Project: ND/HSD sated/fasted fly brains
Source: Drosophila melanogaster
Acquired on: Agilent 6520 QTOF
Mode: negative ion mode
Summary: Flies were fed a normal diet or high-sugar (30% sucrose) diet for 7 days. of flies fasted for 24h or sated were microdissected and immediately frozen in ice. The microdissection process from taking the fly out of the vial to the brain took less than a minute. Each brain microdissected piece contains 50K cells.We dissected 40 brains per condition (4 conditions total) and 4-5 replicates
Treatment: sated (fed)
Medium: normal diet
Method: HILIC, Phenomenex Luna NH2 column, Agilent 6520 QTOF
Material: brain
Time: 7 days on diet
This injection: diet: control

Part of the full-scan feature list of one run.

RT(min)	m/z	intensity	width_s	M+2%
9.51	199.170	9.1e2	46	-
9.51	768.482	8.8e2	11	-
9.51	277.217	7.6e2	13	-
9.51	233.044	6.7e2	4	-
9.53	285.100	1.5e3	66	-
9.53	120.038	1.1e3	43	-
9.55	177.043	7.2e2	11	-
9.56	115.076	1.9e3	17	-
9.56	152.934	7.8e2	16	-
9.58	794.440	1.2e3	12	-
9.58	345.091	6.6e2	7	-
9.60	283.264	2.0e3	49	-
9.60	776.446	1.6e3	14	-
9.60	691.978	1.5e3	5	-
9.60	261.060	1.2e3	14	-
9.60	202.049	1.1e3	30	-
9.61	281.248	8.7e2	10	-
9.61	230.985	7.8e2	8	-
9.61	150.933	6.8e2	4	-
9.63	249.030	1.9e3	24	-
9.63	208.070	1.4e3	64	-
9.63	193.054	1.3e3	99	-
9.63	258.920	1.3e3	32	-
9.63	292.893	1.2e3	12	-
9.63	795.928	9.9e2	19	-
9.63	742.528	7.2e2	16	-
9.65	177.036	8.4e2	12	-
9.65	339.033	8.2e2	12	-
9.66	822.467	9.8e2	13	-
9.73	405.101	8.5e2	13	-
9.76	728.451	1.5e3	12	-
9.76	728.555	1.2e3	49	-
9.76	188.937	7.2e2	6	-
9.78	233.044	1.2e3	15	-
9.78	364.886	7.2e2	7	-
9.78	482.119	6.6e2	24	-
9.80	483.116	1.6e3	35	-
9.80	270.880	1.0e3	23	-
9.83	789.542	1.0e3	10	-
9.85	288.909	1.6e3	26	-
9.85	188.940	8.1e2	12	-
9.85	177.040	8.0e2	28	-
9.86	254.957	8.9e2	25	-
9.86	254.905	8.6e2	21	-
9.88	210.924	2.2e3	33	-
9.88	192.902	1.0e3	42	-
9.90	325.020	8.6e2	31	-
9.90	383.119	8.0e2	40	-
9.91	278.152	6.9e2	11	-
9.91	364.890	6.8e2	20	-
9.93	292.890	1.4e3	24	-
9.93	310.902	8.0e2	11	-
9.93	161.042	7.4e2	22	-
9.93	264.156	7.2e2	14	-
9.95	310.898	9.1e2	21	-
9.95	176.929	8.5e2	35	-
9.95	789.547	7.8e2	11	-
9.95	726.542	6.8e2	34	-
9.98	541.134	1.4e3	22	-
10.00	742.537	9.0e2	59	-
10.00	198.956	6.5e2	7	-
10.01	405.102	8.4e2	21	-
10.08	629.178	1.2e3	13	-
10.08	288.975	6.6e2	10	-
10.08	272.003	6.5e2	5	-
10.08	377.945	6.5e2	24	-
10.10	310.998	7.8e2	21	-
10.11	335.927	8.7e2	22	-
10.15	418.000	1.6e3	15	-
10.15	392.940	8.2e2	16	-
10.16	163.999	1.9e3	25	-
10.16	319.953	1.2e3	25	-
10.16	521.035	1.2e3	9	-
10.16	580.965	6.6e2	15	-
10.18	433.977	1.0e3	7	-
10.18	79.959	9.3e2	9	-
10.18	254.956	9.0e2	7	-
10.18	543.012	7.2e2	7	-
10.20	241.977	1.6e3	26	-
10.20	984.002	1.0e3	22	-
10.20	322.038	7.3e2	27	-
10.20	288.971	7.3e2	7	-
10.21	375.949	2.1e3	25	-
10.21	181.964	1.4e3	27	-
10.21	434.121	6.9e2	10	-
10.23	247.045	1.6e3	12	-
10.23	297.973	1.4e3	16	-
10.25	150.939	6.6e2	32	-
10.26	889.957	7.8e2	4	-
10.26	79.958	7.1e2	22	-
10.28	891.469	9.9e2	29	-
10.28	335.931	7.2e2	15	-
10.28	177.035	6.8e2	12	-
10.31	120.039	8.1e2	7	-
10.35	890.970	1.6e3	20	-
10.36	889.963	7.5e2	12	-
10.40	228.160	1.3e3	18	-
10.41	876.447	1.2e3	18	-
10.41	233.046	8.9e2	9	-
10.43	877.456	1.4e3	22	-
10.43	233.043	7.2e2	11	-
10.48	199.169	8.0e2	37	-
10.48	184.058	7.9e2	18	-
10.50	876.953	2.1e3	20	-
10.50	176.927	9.6e2	15	-
10.50	192.902	8.1e2	23	-
10.51	285.099	1.2e3	19	-
10.51	875.947	9.8e2	21	-
10.51	208.068	9.3e2	12	-
10.53	193.054	1.0e3	23	-
10.55	131.082	1.5e3	23	-
10.55	118.051	1.2e3	29	-
10.55	174.087	1.2e3	10	-
10.55	292.894	1.1e3	14	-
10.55	292.056	6.7e2	9	-
10.56	204.912	8.2e2	13	-
10.56	120.040	6.5e2	20	-
10.58	193.051	1.1e3	11	-
10.60	283.263	1.5e3	62	-
10.60	691.975	8.9e2	69	-
10.61	227.201	9.1e2	25	-
10.63	114.926	7.6e2	53	-
10.66	292.888	1.2e3	7	-
10.66	128.036	1.0e3	29	-
10.66	325.018	8.4e2	28	-
10.68	146.064	1.3e3	24	-
10.68	223.010	8.6e2	10	-
10.70	263.033	8.0e2	12	-
10.70	174.083	7.1e2	10	-
10.71	127.051	2.2e3	21	-
10.71	292.062	1.0e3	8	-
10.71	203.020	8.6e2	16	-
10.71	263.039	7.0e2	18	-
10.71	310.898	6.9e2	11	-
10.73	183.017	1.4e3	23	-
10.73	254.902	7.7e2	11	-
10.75	313.110	9.9e2	6	-
10.75	742.533	7.5e2	4	-
10.76	233.045	9.2e2	25	-
10.78	176.930	8.4e2	9	-
10.80	193.052	7.6e2	7	-
10.80	993.013	7.5e2	21	-
10.81	192.902	9.0e2	33	-
10.81	177.036	6.9e2	4	-
10.86	208.070	9.5e2	22	-
10.86	203.023	8.0e2	19	-
10.88	992.508	7.2e2	18	-
10.90	233.924	1.3e3	27	-
10.90	258.921	9.9e2	33	-
10.91	156.949	1.5e3	53	-
10.91	288.909	1.3e3	37	-
10.91	742.537	8.4e2	30	-
10.93	310.899	1.1e3	28	-
10.93	978.494	8.4e2	17	-
10.96	176.928	1.0e3	16	-
10.96	214.917	7.7e2	10	-
10.98	138.942	1.0e3	47	-
11.00	174.955	2.0e3	115	-
11.01	210.921	1.5e3	37	-
11.01	270.880	1.0e3	26	-
11.01	336.900	7.1e2	20	-
11.05	285.100	9.9e2	24	-
11.05	325.018	8.9e2	21	-
11.05	235.181	7.4e2	32	-
11.06	292.891	1.8e3	35	-
11.06	234.922	1.2e3	59	-
11.11	233.046	1.1e3	18	-
11.15	193.054	8.3e2	48	-
11.15	152.936	7.8e2	20	-
11.15	285.094	7.7e2	11	-
11.16	983.992	9.9e2	11	-
11.16	227.200	7.7e2	27	-
11.23	208.068	7.9e2	10	-
11.25	138.943	1.3e3	14	-
11.26	204.912	1.3e3	11	-
11.26	210.916	7.3e2	5	-
11.28	176.927	1.3e3	19	-
11.28	134.973	1.1e3	27	-
11.28	244.905	8.6e2	8	-
11.30	98.952	1.6e3	31	-
11.30	310.888	9.0e2	6	-
11.30	254.904	8.5e2	34	-
11.30	158.949	8.4e2	13	-
11.30	140.937	7.4e2	13	-
11.31	122.967	2.1e3	16	-
11.31	94.981	1.0e3	13	-
11.31	234.926	6.8e2	8	-
11.31	115.075	6.5e2	43	-
11.33	228.931	1.8e3	11	-
11.33	164.967	1.1e3	8	-
11.33	687.195	6.8e2	21	-
11.35	254.959	2.1e3	17	-
11.35	198.967	2.0e3	42	-
11.35	156.953	1.5e3	18	-
11.35	276.942	1.2e3	13	-
11.35	288.902	8.4e2	8	-
11.35	400.863	7.4e2	13	-
11.36	248.893	9.9e2	15	-
11.36	334.897	8.5e2	13	-
11.38	176.043	2.1e3	24	-
11.38	230.919	1.4e3	16	-
11.38	392.854	1.0e3	10	-
11.38	171.138	9.0e2	9	-
11.38	702.188	7.3e2	11	-
11.38	182.923	7.2e2	14	-
11.40	204.969	1.7e3	20	-
11.40	354.858	1.0e3	11	-
11.40	346.850	7.5e2	12	-
11.40	458.827	7.2e2	11	-
11.41	286.972	2.0e3	7	-
11.41	344.850	1.2e3	11	-
11.41	258.986	1.1e3	12	-
11.43	304.856	2.2e3	16	-
11.43	262.930	1.6e3	10	-
11.43	402.817	1.1e3	9	-
11.43	352.940	1.1e3	13	-
11.45	306.852	1.5e3	20	-
11.45	288.894	7.1e2	5	-
11.46	238.887	1.8e3	11	-
11.46	180.929	1.1e3	8	-
11.48	420.774	1.6e3	18	-
11.48	298.840	1.3e3	20	-
11.48	354.800	1.1e3	8	-
11.48	344.932	1.1e3	16	-
11.48	402.807	9.0e2	12	-
11.48	340.988	7.7e2	15	-
11.50	362.815	1.6e3	19	-
11.50	468.779	1.0e3	13	-
11.50	404.802	1.0e3	8	-
11.50	131.045	9.8e2	16	-
11.50	328.900	9.6e2	15	-
11.50	528.739	9.2e2	7	-
11.50	356.807	6.7e2	6	-
11.50	566.725	6.5e2	8	-
11.51	200.888	2.0e3	29	-
11.51	422.772	1.6e3	11	-
11.51	368.975	1.2e3	18	-
11.51	240.883	1.2e3	10	-
11.51	482.726	1.2e3	6	-
11.51	520.724	1.2e3	16	-
11.51	292.888	1.0e3	12	-
11.51	526.739	9.5e2	11	-
11.51	578.690	7.8e2	7	-
11.51	460.769	7.7e2	11	-
11.51	522.718	7.7e2	9	-
11.51	644.652	7.5e2	10	-
11.51	410.900	7.3e2	7	-
11.53	364.811	1.5e3	17	-
11.53	296.847	1.3e3	12	-
11.53	224.932	9.7e2	8	-
11.53	518.730	8.6e2	6	-
11.53	522.723	8.3e2	8	-
11.53	691.979	6.9e2	9	-
11.55	410.985	1.9e3	21	-
11.55	238.885	1.7e3	14	-
11.55	474.715	1.3e3	20	-
11.55	247.033	1.2e3	8	-
11.55	352.856	1.2e3	13	-
11.55	272.006	1.2e3	12	-
11.55	462.763	9.7e2	14	-
11.55	230.916	8.6e2	16	-
11.56	362.893	1.8e3	11	-
11.56	478.730	1.3e3	21	-
11.56	596.654	1.1e3	7	-
11.56	288.903	1.0e3	6	-
11.56	378.930	8.6e2	24	-
11.56	210.930	7.0e2	7	-
11.56	450.976	6.6e2	14	-
11.58	362.898	2.0e3	9	-
11.58	480.728	1.7e3	13	-
11.58	532.677	1.2e3	5	-
11.58	426.939	7.8e2	13	-
11.58	492.987	7.5e2	27	-
11.60	364.892	1.5e3	22	-
11.60	402.974	1.3e3	7	-
11.60	536.693	1.1e3	12	-
11.60	444.895	1.1e3	12	-
11.60	592.640	1.0e3	10	-
11.60	388.939	9.1e2	12	-
11.60	316.877	8.7e2	8	-
11.60	274.876	7.6e2	10	-
11.61	472.719	2.0e3	18	-
11.61	386.941	2.0e3	25	-
11.61	280.895	2.0e3	26	-
11.61	434.721	1.9e3	23	-
11.61	318.804	1.8e3	25	-
11.61	263.011	1.5e3	30	-
11.61	372.769	1.4e3	10	-
11.61	356.802	1.2e3	20	-
11.61	282.892	1.2e3	12	-
11.61	306.934	1.1e3	23	-
11.61	578.679	1.1e3	6	-
11.61	402.886	7.2e2	15	-
11.63	366.799	8.6e2	9	-
11.65	374.764	1.9e3	24	-
11.65	414.759	1.8e3	25	-
11.65	260.846	1.5e3	20	-
11.65	530.676	1.5e3	19	-
11.65	596.643	1.3e3	14	-
11.65	338.853	1.2e3	22	-
11.65	468.942	9.7e2	19	-
11.65	654.601	9.5e2	10	-
11.65	1041.036	9.4e2	9	-
11.65	714.560	7.1e2	6	-
11.65	456.770	6.5e2	21	-
11.68	376.762	1.4e3	30	-
11.68	427.016	1.1e3	21	-
11.68	298.923	1.1e3	24	-
11.68	444.976	1.1e3	20	-
11.68	469.025	1.0e3	25	-
11.68	310.788	6.7e2	17	-
11.68	398.887	6.6e2	11	-
11.71	550.637	2.2e3	23	-
11.71	426.708	1.8e3	24	-
11.71	552.638	1.7e3	22	-
11.71	430.727	1.6e3	25	-
11.71	362.896	1.6e3	11	-
11.71	546.636	1.6e3	21	-
11.71	207.070	1.6e3	12	-
11.71	494.677	1.4e3	9	-
11.71	590.629	1.3e3	8	-
11.71	486.664	1.3e3	18	-
11.71	416.755	1.0e3	16	-
11.71	666.554	9.3e2	20	-
11.71	706.551	6.7e2	11	-
11.73	722.975	2.0e3	13	-
11.73	608.596	1.8e3	19	-
11.73	488.680	1.4e3	27	-
11.73	212.020	1.3e3	46	-
11.73	402.976	1.2e3	7	-
11.73	372.767	1.2e3	13	-
11.73	782.483	1.0e3	10	-
11.73	420.938	1.0e3	26	-
11.73	646.590	9.4e2	9	-
11.73	664.557	9.4e2	15	-
11.73	534.674	8.9e2	17	-
11.73	614.578	8.5e2	8	-
11.73	780.465	8.4e2	12	-
11.73	554.633	8.3e2	12	-
11.73	528.678	8.1e2	13	-
11.73	786.478	8.0e2	6	-
11.73	412.766	7.9e2	12	-
11.73	224.935	7.9e2	8	-
11.73	422.848	7.5e2	12	-
11.75	542.628	2.2e3	8	-
11.75	606.599	2.0e3	17	-
11.75	484.666	1.9e3	19	-
11.75	610.596	1.6e3	19	-
11.75	340.851	1.3e3	11	-
11.75	604.596	1.2e3	12	-
11.75	588.633	1.2e3	13	-
11.75	256.931	1.1e3	15	-
11.75	691.973	9.5e2	28	-
11.75	672.534	6.7e2	8	-
11.75	368.748	6.7e2	28	-
11.78	544.623	1.7e3	16	-
11.78	424.713	1.6e3	18	-
11.78	910.350	1.1e3	8	-
11.78	234.884	8.8e2	21	-
11.78	788.460	7.7e2	11	-
11.78	858.385	7.1e2	7	-
11.80	164.038	1.4e3	18	-
11.80	366.752	1.1e3	23	-
11.80	709.473	9.4e2	15	-
11.80	544.265	8.9e2	12	-
11.80	422.715	8.3e2	9	-
11.80	322.966	7.7e2	26	-
11.80	586.634	7.5e2	6	-
11.80	478.809	7.2e2	12	-
11.81	252.831	1.7e3	30	-
11.81	296.925	1.5e3	22	-
11.81	247.037	1.4e3	12	-
11.81	776.454	1.1e3	17	-
11.81	364.981	1.0e3	8	-
11.81	290.848	1.0e3	31	-
11.81	648.539	9.8e2	5	-
11.81	968.004	8.4e2	43	-
11.81	824.418	8.4e2	5	-
11.81	436.889	7.7e2	12	-
11.81	855.385	6.9e2	19	-
11.83	883.367	7.0e2	5	-
11.85	710.975	2.0e3	19	-
11.85	272.878	1.3e3	23	-
11.85	774.450	1.2e3	15	-
11.85	580.565	8.4e2	8	-
11.85	143.021	8.3e2	13	-
11.85	766.455	8.0e2	6	-
11.85	763.445	7.2e2	20	-
11.86	793.447	1.3e3	27	-
11.86	789.465	1.2e3	26	-
11.86	788.447	9.6e2	10	-
11.86	396.891	7.7e2	30	-
11.86	450.671	7.2e2	9	-
11.88	856.375	1.3e3	28	-
11.88	308.792	1.1e3	28	-
11.88	737.463	9.9e2	24	-
11.88	134.917	9.1e2	26	-
11.88	822.403	8.5e2	20	-
11.90	968.300	1.8e3	25	102
11.90	540.630	1.4e3	7	-
